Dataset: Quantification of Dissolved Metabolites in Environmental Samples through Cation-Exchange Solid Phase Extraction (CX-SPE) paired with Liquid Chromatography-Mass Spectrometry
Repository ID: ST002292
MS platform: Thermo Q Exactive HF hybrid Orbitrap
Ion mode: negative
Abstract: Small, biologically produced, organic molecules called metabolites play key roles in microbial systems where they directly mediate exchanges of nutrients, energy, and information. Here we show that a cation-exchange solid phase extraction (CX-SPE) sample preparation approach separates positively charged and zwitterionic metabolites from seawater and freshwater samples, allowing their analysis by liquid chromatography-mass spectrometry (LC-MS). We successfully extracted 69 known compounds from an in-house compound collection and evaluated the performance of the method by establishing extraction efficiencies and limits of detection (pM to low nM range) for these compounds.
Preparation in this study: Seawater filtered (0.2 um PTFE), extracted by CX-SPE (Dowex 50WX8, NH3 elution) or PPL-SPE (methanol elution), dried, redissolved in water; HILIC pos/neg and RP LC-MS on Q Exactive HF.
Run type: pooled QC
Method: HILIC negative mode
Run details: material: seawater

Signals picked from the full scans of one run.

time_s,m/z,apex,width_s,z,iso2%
5,212.075,1.6e8,17,1,4
5,210.059,2.0e7,4,1,-
5,226.054,3.1e6,5,1,5
5,74.024,2.7e6,5,-,-
5,141.001,2.4e6,5,-,-
5,182.028,2.0e6,5,1,6
5,184.007,1.9e6,5,1,5
5,93.033,9.3e5,8,-,-
5,228.070,7.4e5,5,1,-
5,244.065,5.6e5,4,-,-
5,208.044,4.2e5,5,1,-
6,76.987,1.8e7,6,1,1
6,73.016,5.9e6,4,-,-
6,65.013,1.4e6,3,-,-
6,65.997,1.3e6,3,-,-
6,69.008,4.9e5,7,-,-
8,61.987,1.5e7,4,-,-
8,85.998,1.0e7,3,-,-
8,96.959,1.5e6,11,-,-
8,66.009,1.0e6,5,-,-
9,116.927,5.0e6,6,-,-
9,80.964,1.7e6,16,-,-
9,75.008,6.7e5,144,-,-
9,88.003,3.8e5,10,-,-
10,106.040,9.7e6,9,1,-
10,83.024,2.1e6,10,-,-
10,107.035,1.5e6,6,-,-
10,82.040,1.1e6,10,-,-
10,132.056,9.5e5,10,1,-
10,92.024,7.7e5,9,-,-
10,120.056,7.5e5,16,1,-
10,145.051,6.4e5,5,-,-
10,121.051,5.9e5,5,-,-
10,133.051,4.4e5,9,-,-
10,136.051,4.2e5,9,-,-
10,118.040,4.0e5,10,-,-
10,163.062,3.5e5,9,-,-
10,148.051,3.5e5,9,-,-
10,150.066,3.4e5,6,-,-
20,61.987,2.9e6,13,-,-
27,131.035,4.0e5,11,-,-
28,130.040,4.8e5,10,1,-
28,105.045,4.6e5,15,-,-
33,86.024,4.8e5,89,-,-
33,237.124,4.6e5,77,-,-
34,61.987,2.6e6,6,-,-
39,61.987,2.5e6,36,-,-
39,139.006,3.9e5,12,-,-
61,139.006,3.4e5,19,-,-
65,95.979,5.4e5,67,-,-
81,239.067,4.2e6,7,1,2
82,238.072,9.8e5,8,-,-
82,222.077,7.8e5,6,1,-
84,107.035,1.4e6,15,-,-
84,109.040,1.3e6,9,1,-
84,145.051,5.6e5,15,-,-
84,82.029,5.1e5,14,-,-
84,293.176,4.8e5,9,1,-
84,66.009,3.6e5,12,-,-
85,210.041,1.2e6,6,-,-
85,199.170,7.6e5,16,1,-
85,326.086,5.3e5,9,1,-
85,255.026,3.8e5,6,-,-
86,91.029,1.1e6,15,1,3
86,92.024,7.1e5,19,1,13
86,185.154,3.6e5,7,-,-
87,106.040,9.1e6,14,1,-
87,211.036,1.5e6,8,-,-
87,237.129,6.1e5,7,1,-
87,133.051,4.1e5,15,-,-
87,110.035,4.0e5,10,-,-
87,255.103,3.5e5,8,1,-
88,171.138,2.9e6,7,1,-
88,241.047,6.6e5,7,-,-
88,253.145,4.5e5,12,1,-
90,157.123,1.2e7,6,1,-
90,253.087,3.1e6,6,1,-
92,298.055,5.8e6,7,1,4
92,194.046,6.7e5,7,-,-
92,221.082,4.7e5,8,-,-
93,202.108,7.5e5,6,-,-
93,129.988,5.1e5,8,-,-
93,267.067,4.1e5,7,-,-
93,199.134,3.4e5,6,-,-
94,227.038,5.6e6,6,1,5
94,182.009,2.7e6,6,1,9
94,177.092,1.0e6,6,1,-
94,272.024,5.3e5,6,-,-
94,138.019,4.5e5,11,-,-
94,163.062,3.9e5,14,-,-
95,143.107,1.3e7,6,1,-
95,194.082,2.2e6,8,1,-
95,163.014,8.6e5,7,-,-
95,165.055,5.8e5,7,-,-
95,157.015,5.3e5,271,-,-
95,287.039,4.0e5,9,-,-
96,210.999,5.8e5,6,-,-
96,253.051,5.0e5,4,-,-
96,121.028,4.1e5,9,-,-
96,139.006,3.7e5,46,-,-
96,146.097,3.4e5,8,-,-
97,62.996,4.7e6,285,-,-
97,210.041,4.6e6,6,1,-
97,183.004,2.2e6,6,1,-
97,212.018,9.2e5,12,-,-
97,61.996,6.1e5,40,-,-
97,96.976,5.2e5,110,-,-
97,230.012,4.9e5,7,-,-
97,336.328,4.7e5,98,-,-
98,61.987,3.5e6,30,-,-
98,213.022,2.3e6,7,1,-
98,281.052,1.0e6,8,-,-
98,212.878,7.1e5,9,-,-
98,211.276,6.9e5,9,-,-
98,262.055,6.2e5,6,-,-
98,148.112,6.1e5,9,-,-
98,205.159,5.0e5,129,-,-
98,177.055,4.7e5,6,-,-
98,179.034,3.7e5,6,-,-
98,377.143,3.7e5,270,-,-
98,212.075,7.1e8,10,1,4
98,65.013,2.4e6,4,-,-
98,141.000,1.6e6,10,-,-
98,210.059,1.0e6,11,-,-
98,185.118,7.4e5,7,-,-
98,244.029,6.9e5,7,-,-
98,65.997,5.8e5,7,-,-
98,61.017,5.3e5,18,-,-
98,99.019,5.0e5,6,-,-
98,149.027,4.1e5,7,-,-
99,61.995,6.1e6,268,-,-
99,166.014,1.8e6,7,1,-
99,283.265,1.8e6,129,1,-
99,226.054,9.1e5,15,-,-
99,198.059,5.9e5,7,-,-
99,114.935,5.6e5,115,-,-
99,237.124,5.2e5,45,-,-
99,61.001,4.8e5,10,-,-
99,283.639,4.0e5,14,-,-
99,208.025,3.6e5,4,-,-
99,63.961,3.5e5,8,-,-
100,207.081,1.7e6,6,1,-
100,166.050,1.1e6,4,1,-
100,241.018,1.0e6,6,-,-
100,205.087,4.2e5,7,-,-
100,242.176,3.9e5,11,-,-
101,129.091,5.2e6,5,1,-
101,135.944,5.4e5,196,-,-
102,165.040,6.9e5,7,-,-
102,61.001,6.2e5,43,-,-
102,165.019,4.2e5,7,-,-
103,171.102,1.9e6,11,1,-
103,228.070,1.5e6,11,1,-
103,173.118,9.0e5,6,-,-
103,215.002,8.9e5,7,-,-
103,135.008,7.5e5,8,-,-
103,145.086,4.9e5,5,-,-
103,227.107,4.4e5,8,-,-
104,181.050,5.9e5,8,-,-
105,181.991,1.4e7,7,1,4
105,163.076,5.2e5,8,1,-
106,131.035,4.8e5,5,-,-
107,61.987,2.5e6,10,-,-
107,196.061,4.8e5,7,-,-
107,185.027,3.9e5,7,-,-
108,149.060,3.3e6,6,1,-
109,171.048,3.7e5,5,-,-
110,112.985,2.3e6,6,-,-
110,68.995,4.5e5,6,-,-
110,152.034,3.8e5,7,-,-
111,182.155,2.4e6,11,1,-
111,166.014,2.2e6,7,1,-
111,139.021,8.0e5,5,-,-
111,183.012,3.7e5,6,-,-
112,230.013,3.1e6,6,1,4
112,243.033,5.2e5,6,1,-
112,184.991,5.0e5,6,-,-
112,184.007,4.2e5,5,-,-
112,165.055,4.1e6,5,-,-
112,107.049,3.7e5,8,-,-
114,115.075,1.7e7,6,1,-
114,183.102,8.3e5,7,1,-
115,199.007,1.5e8,6,1,4
115,65.013,1.2e6,10,-,-
115,220.989,3.5e5,7,-,-
115,155.988,3.5e5,6,-,-
116,137.023,4.5e6,6,1,-
116,93.033,2.3e6,6,1,-
116,166.066,6.8e5,8,1,-
117,159.102,8.1e5,6,1,-
117,117.091,5.2e5,7,-,-
117,180.033,5.0e5,6,-,-
117,61.017,3.8e5,7,-,-
118,215.002,1.1e6,7,1,-
119,61.987,2.3e6,20,-,-
119,135.044,9.8e5,13,-,-
119,182.012,6.3e5,5,-,-
119,130.040,4.9e5,10,-,-
119,90.009,4.0e5,4,-,-
120,138.019,2.5e7,6,1,1
